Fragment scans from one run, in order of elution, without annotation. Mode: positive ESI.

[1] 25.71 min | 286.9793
#1 mz = 88.022 height = 120
#2 mz = 119.994 height = 1000
#3 mz = 171.104 height = 98
#4 mz = 186.115 height = 47
#5 mz = 203.094 height = 41
#6 mz = 236.074 height = 149
#7 mz = 237.077 height = 30
#8 mz = 278.096 height = 66

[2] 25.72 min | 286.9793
#1 mz = 88.022 height = 102
#2 mz = 119.994 height = 1000
#3 mz = 171.104 height = 100
#4 mz = 186.115 height = 48
#5 mz = 203.094 height = 47
#6 mz = 236.074 height = 158
#7 mz = 237.077 height = 33
#8 mz = 278.095 height = 65

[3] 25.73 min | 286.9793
#1 mz = 88.022 height = 122
#2 mz = 119.994 height = 1000
#3 mz = 171.104 height = 119
#4 mz = 186.115 height = 51
#5 mz = 203.094 height = 58
#6 mz = 221.050 height = 34
#7 mz = 236.074 height = 198
#8 mz = 237.077 height = 34
#9 mz = 278.095 height = 80

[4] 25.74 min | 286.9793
#1 mz = 88.022 height = 115
#2 mz = 119.994 height = 1000
#3 mz = 171.104 height = 140
#4 mz = 174.091 height = 31
#5 mz = 186.115 height = 59
#6 mz = 203.094 height = 59
#7 mz = 221.050 height = 35
#8 mz = 236.074 height = 204
#9 mz = 237.077 height = 48
#10 mz = 278.095 height = 81

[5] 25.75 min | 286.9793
#1 mz = 88.022 height = 114
#2 mz = 119.994 height = 1000
#3 mz = 171.104 height = 136
#4 mz = 186.115 height = 56
#5 mz = 203.094 height = 55
#6 mz = 221.050 height = 32
#7 mz = 236.074 height = 213
#8 mz = 237.077 height = 42
#9 mz = 278.096 height = 85

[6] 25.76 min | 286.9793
#1 mz = 88.022 height = 114
#2 mz = 119.994 height = 1000
#3 mz = 171.104 height = 134
#4 mz = 174.091 height = 39
#5 mz = 186.115 height = 61
#6 mz = 203.094 height = 69
#7 mz = 221.051 height = 36
#8 mz = 236.074 height = 223
#9 mz = 237.077 height = 42
#10 mz = 278.096 height = 85

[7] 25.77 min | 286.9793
#1 mz = 88.022 height = 124
#2 mz = 119.994 height = 1000
#3 mz = 171.104 height = 147
#4 mz = 174.091 height = 37
#5 mz = 186.115 height = 66
#6 mz = 203.094 height = 75
#7 mz = 221.050 height = 36
#8 mz = 236.074 height = 253
#9 mz = 237.077 height = 54
#10 mz = 278.096 height = 102

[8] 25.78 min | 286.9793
#1 mz = 88.022 height = 111
#2 mz = 119.994 height = 1000
#3 mz = 171.104 height = 135
#4 mz = 174.091 height = 32
#5 mz = 186.115 height = 56
#6 mz = 203.094 height = 61
#7 mz = 221.050 height = 30
#8 mz = 236.074 height = 219
#9 mz = 237.077 height = 47
#10 mz = 278.095 height = 78

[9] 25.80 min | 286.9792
#1 mz = 88.022 height = 105
#2 mz = 119.994 height = 1000
#3 mz = 171.104 height = 113
#4 mz = 186.115 height = 49
#5 mz = 203.094 height = 59
#6 mz = 236.074 height = 181
#7 mz = 237.077 height = 39
#8 mz = 278.096 height = 83

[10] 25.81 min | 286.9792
#1 mz = 88.022 height = 113
#2 mz = 119.994 height = 1000
#3 mz = 171.104 height = 138
#4 mz = 174.091 height = 32
#5 mz = 186.115 height = 68
#6 mz = 203.094 height = 57
#7 mz = 221.050 height = 32
#8 mz = 236.074 height = 228
#9 mz = 237.077 height = 51
#10 mz = 278.096 height = 102

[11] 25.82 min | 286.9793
#1 mz = 88.022 height = 120
#2 mz = 119.994 height = 1000
#3 mz = 171.104 height = 127
#4 mz = 174.091 height = 34
#5 mz = 186.115 height = 52
#6 mz = 203.094 height = 51
#7 mz = 236.074 height = 193
#8 mz = 237.077 height = 44
#9 mz = 278.095 height = 75

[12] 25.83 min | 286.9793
#1 mz = 88.022 height = 101
#2 mz = 119.994 height = 1000
#3 mz = 171.104 height = 119
#4 mz = 186.115 height = 55
#5 mz = 203.094 height = 56
#6 mz = 221.050 height = 33
#7 mz = 236.074 height = 214
#8 mz = 237.077 height = 47
#9 mz = 278.095 height = 88

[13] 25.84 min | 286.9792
#1 mz = 88.022 height = 117
#2 mz = 119.994 height = 1000
#3 mz = 171.104 height = 139
#4 mz = 174.091 height = 31
#5 mz = 186.115 height = 50
#6 mz = 203.094 height = 61
#7 mz = 236.074 height = 220
#8 mz = 237.077 height = 44
#9 mz = 278.096 height = 77

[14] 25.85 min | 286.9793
#1 mz = 88.022 height = 106
#2 mz = 119.994 height = 1000
#3 mz = 171.104 height = 125
#4 mz = 186.115 height = 54
#5 mz = 203.094 height = 62
#6 mz = 221.050 height = 32
#7 mz = 236.074 height = 230
#8 mz = 237.077 height = 44
#9 mz = 278.095 height = 82

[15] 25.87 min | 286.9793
#1 mz = 88.022 height = 121
#2 mz = 119.994 height = 1000
#3 mz = 171.104 height = 128
#4 mz = 186.115 height = 51
#5 mz = 203.094 height = 57
#6 mz = 221.051 height = 30
#7 mz = 236.074 height = 205
#8 mz = 237.077 height = 44
#9 mz = 278.096 height = 86

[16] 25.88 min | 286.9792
#1 mz = 88.022 height = 108
#2 mz = 119.994 height = 1000
#3 mz = 171.104 height = 157
#4 mz = 174.091 height = 39
#5 mz = 186.115 height = 66
#6 mz = 203.094 height = 51
#7 mz = 221.051 height = 41
#8 mz = 236.074 height = 231
#9 mz = 237.077 height = 48
#10 mz = 278.096 height = 97

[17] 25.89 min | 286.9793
#1 mz = 88.022 height = 116
#2 mz = 119.994 height = 1000
#3 mz = 171.104 height = 122
#4 mz = 174.091 height = 31
#5 mz = 186.115 height = 56
#6 mz = 203.094 height = 55
#7 mz = 236.074 height = 200
#8 mz = 237.077 height = 42
#9 mz = 278.096 height = 79

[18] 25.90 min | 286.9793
#1 mz = 88.022 height = 99
#2 mz = 119.994 height = 1000
#3 mz = 171.104 height = 126
#4 mz = 186.115 height = 55
#5 mz = 203.094 height = 56
#6 mz = 221.050 height = 34
#7 mz = 236.074 height = 193
#8 mz = 237.077 height = 37
#9 mz = 278.096 height = 81

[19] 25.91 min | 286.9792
#1 mz = 88.022 height = 123
#2 mz = 119.994 height = 1000
#3 mz = 171.104 height = 148
#4 mz = 186.115 height = 57
#5 mz = 203.094 height = 58
#6 mz = 221.050 height = 37
#7 mz = 236.074 height = 223
#8 mz = 237.077 height = 45
#9 mz = 278.095 height = 84

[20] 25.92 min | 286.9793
#1 mz = 88.022 height = 104
#2 mz = 119.994 height = 1000
#3 mz = 171.104 height = 132
#4 mz = 186.115 height = 57
#5 mz = 203.094 height = 56
#6 mz = 236.074 height = 206
#7 mz = 237.077 height = 42
#8 mz = 278.095 height = 87

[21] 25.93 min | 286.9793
#1 mz = 88.022 height = 124
#2 mz = 119.994 height = 1000
#3 mz = 171.104 height = 125
#4 mz = 186.115 height = 60
#5 mz = 203.094 height = 65
#6 mz = 221.050 height = 31
#7 mz = 236.074 height = 197
#8 mz = 237.077 height = 45
#9 mz = 278.096 height = 73

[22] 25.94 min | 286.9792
#1 mz = 88.022 height = 120
#2 mz = 119.994 height = 1000
#3 mz = 171.104 height = 152
#4 mz = 174.092 height = 36
#5 mz = 186.115 height = 62
#6 mz = 203.094 height = 63
#7 mz = 221.050 height = 34
#8 mz = 236.074 height = 219
#9 mz = 237.077 height = 50
#10 mz = 278.096 height = 94

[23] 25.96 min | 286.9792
#1 mz = 88.022 height = 107
#2 mz = 119.994 height = 1000
#3 mz = 171.104 height = 106
#4 mz = 174.091 height = 33
#5 mz = 186.115 height = 58
#6 mz = 203.094 height = 45
#7 mz = 236.074 height = 208
#8 mz = 237.077 height = 46
#9 mz = 278.095 height = 69

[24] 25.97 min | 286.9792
#1 mz = 88.022 height = 105
#2 mz = 119.994 height = 1000
#3 mz = 171.104 height = 132
#4 mz = 186.115 height = 56
#5 mz = 203.094 height = 55
#6 mz = 221.050 height = 34
#7 mz = 236.074 height = 202
#8 mz = 237.077 height = 41
#9 mz = 278.095 height = 80

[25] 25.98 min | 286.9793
#1 mz = 88.022 height = 119
#2 mz = 119.994 height = 1000
#3 mz = 171.104 height = 144
#4 mz = 174.091 height = 37
#5 mz = 186.115 height = 59
#6 mz = 203.094 height = 60
#7 mz = 221.050 height = 37
#8 mz = 236.074 height = 243
#9 mz = 237.077 height = 45
#10 mz = 278.096 height = 89

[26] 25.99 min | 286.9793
#1 mz = 88.022 height = 102
#2 mz = 119.994 height = 1000
#3 mz = 171.104 height = 149
#4 mz = 174.091 height = 45
#5 mz = 186.115 height = 65
#6 mz = 203.094 height = 72
#7 mz = 221.050 height = 35
#8 mz = 236.074 height = 240
#9 mz = 237.077 height = 48
#10 mz = 278.096 height = 90

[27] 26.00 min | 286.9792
#1 mz = 88.022 height = 110
#2 mz = 119.994 height = 1000
#3 mz = 171.104 height = 138
#4 mz = 174.091 height = 34
#5 mz = 186.115 height = 65
#6 mz = 203.094 height = 66
#7 mz = 221.050 height = 37
#8 mz = 236.074 height = 243
#9 mz = 237.077 height = 46
#10 mz = 278.095 height = 87

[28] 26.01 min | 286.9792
#1 mz = 88.022 height = 112
#2 mz = 119.994 height = 1000
#3 mz = 171.104 height = 129
#4 mz = 174.091 height = 31
#5 mz = 186.115 height = 50
#6 mz = 203.094 height = 61
#7 mz = 221.050 height = 34
#8 mz = 236.074 height = 224
#9 mz = 237.077 height = 41
#10 mz = 278.095 height = 84

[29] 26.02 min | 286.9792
#1 mz = 88.022 height = 119
#2 mz = 119.994 height = 1000
#3 mz = 171.104 height = 142
#4 mz = 174.091 height = 37
#5 mz = 186.115 height = 50
#6 mz = 203.094 height = 65
#7 mz = 221.050 height = 37
#8 mz = 236.074 height = 261
#9 mz = 237.077 height = 55
#10 mz = 278.096 height = 103

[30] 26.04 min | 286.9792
#1 mz = 88.022 height = 112
#2 mz = 119.994 height = 1000
#3 mz = 171.104 height = 130
#4 mz = 174.091 height = 36
#5 mz = 186.115 height = 57
#6 mz = 203.094 height = 63
#7 mz = 221.050 height = 31
#8 mz = 236.074 height = 218
#9 mz = 237.077 height = 55
#10 mz = 278.095 height = 89

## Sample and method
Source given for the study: environmental samples
Material: fracking fluid
Method: carbonyl derivatization
Data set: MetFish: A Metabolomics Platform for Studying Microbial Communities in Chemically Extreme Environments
